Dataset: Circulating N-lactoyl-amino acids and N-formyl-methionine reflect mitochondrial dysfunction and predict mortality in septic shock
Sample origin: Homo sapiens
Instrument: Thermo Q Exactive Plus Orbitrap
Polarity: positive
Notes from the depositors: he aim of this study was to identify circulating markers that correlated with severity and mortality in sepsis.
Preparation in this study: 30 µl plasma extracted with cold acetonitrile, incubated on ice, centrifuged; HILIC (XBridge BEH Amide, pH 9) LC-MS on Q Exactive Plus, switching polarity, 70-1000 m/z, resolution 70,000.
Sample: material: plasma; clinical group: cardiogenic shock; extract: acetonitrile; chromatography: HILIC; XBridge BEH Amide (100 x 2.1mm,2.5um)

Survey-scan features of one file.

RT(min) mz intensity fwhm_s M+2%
14.19 142.086 3.7e4 194 -
14.19 135.101 3.3e4 150 -
14.19 139.075 3.0e4 136 -
14.19 241.118 2.9e4 20 -
14.19 221.090 2.5e4 34 -
14.19 88.051 2.5e4 141 -
14.19 350.111 2.4e4 14 -
14.19 141.055 2.3e4 128 -
14.19 345.097 2.2e4 33 -
14.22 315.079 2.2e5 22 -
14.22 281.048 2.0e5 111 -
14.22 128.071 1.0e5 199 -
14.22 263.038 7.7e4 99 -
14.22 155.070 7.5e4 85 -
14.22 172.097 7.0e4 111 -
14.22 293.098 6.9e4 21 -
14.22 261.076 6.5e4 135 -
14.22 299.258 6.0e4 5 -
14.22 334.137 6.0e4 20 -
14.22 457.161 5.2e4 60 -
14.22 197.988 4.9e4 33 -
14.22 120.011 4.3e4 110 -
14.22 321.240 4.2e4 5 -
14.22 192.088 4.1e4 18 -
14.22 154.086 3.3e4 149 -
14.22 334.912 3.0e4 30 -
14.22 222.112 2.9e4 22 -
14.22 167.107 2.6e4 107 -
14.22 158.118 2.5e4 27 -
14.22 256.118 2.4e4 13 -
14.22 265.027 2.4e4 9 -
14.22 312.964 2.4e4 50 -
14.24 172.133 9.4e4 10 -
14.24 109.101 6.3e4 27 -
14.24 185.081 6.1e4 14 -
14.24 155.107 3.9e4 81 -
14.24 161.082 3.2e4 14 -
14.24 199.108 2.3e4 82 -
14.26 217.107 1.0e5 56 -
14.26 108.056 6.2e4 18 -
14.26 223.063 5.4e4 13 -
14.26 186.149 4.4e4 10 -
14.26 234.134 2.7e4 31 -
14.26 123.080 2.5e4 29 -
14.26 169.122 2.4e4 94 -
14.26 123.117 2.2e4 71 -
14.28 276.196 8.8e5 8 -
14.28 200.164 6.7e4 7 -
14.28 220.133 4.9e4 8 -
14.28 159.067 2.7e4 13 -
14.30 120.056 2.1e5 17 -
14.30 339.264 1.5e5 9 -
14.30 327.008 1.3e5 9 -
14.30 329.005 1.3e5 8 -
14.30 316.188 1.3e5 8 -
14.30 214.180 9.1e4 7 -
14.30 143.118 6.0e4 14 -
14.30 149.082 5.6e4 16 -
14.30 163.075 5.6e4 8 -
14.30 294.206 5.5e4 7 -
14.30 173.082 5.1e4 12 -
14.30 135.066 4.1e4 18 -
14.30 331.002 3.7e4 12 -
14.30 98.984 3.6e4 12 -
14.30 239.128 3.6e4 7 -
14.30 332.162 3.3e4 7 -
14.30 213.160 2.9e4 81 -
14.30 297.082 2.8e4 9 -
14.30 431.164 2.8e4 94 -
14.30 149.060 2.6e4 12 -
14.30 161.096 2.5e4 7 -
14.32 122.081 1.2e6 67 -
14.32 228.196 2.3e5 8 -
14.32 128.107 1.0e5 269 -
14.32 415.211 9.8e4 10 -
14.32 174.077 7.1e4 13 -
14.32 432.238 7.0e4 9 -
14.32 399.250 6.8e4 8 -
14.32 199.169 6.6e4 181 -
14.32 158.154 5.9e4 14 -
14.32 288.004 5.6e4 48 -
14.32 297.022 5.2e4 102 -
14.32 304.248 4.6e4 230 -
14.32 179.118 3.8e4 12 -
14.32 177.055 3.6e4 9 -
14.32 227.175 3.5e4 12 -
14.32 111.117 3.5e4 218 -
14.32 163.098 3.0e4 14 -
14.32 153.077 2.9e4 47 -
14.32 118.065 2.8e4 74 -
14.32 186.058 2.7e4 73 -
14.32 227.200 2.7e4 7 -
14.32 144.056 2.6e4 9 -
14.32 309.986 2.6e4 39 -
14.32 211.169 2.3e4 9 -
14.32 267.172 2.2e4 5 -
14.32 151.087 2.2e4 20 -
14.32 177.077 2.2e4 16 -
14.35 149.023 4.0e5 12 -
14.35 313.143 3.4e5 13 -
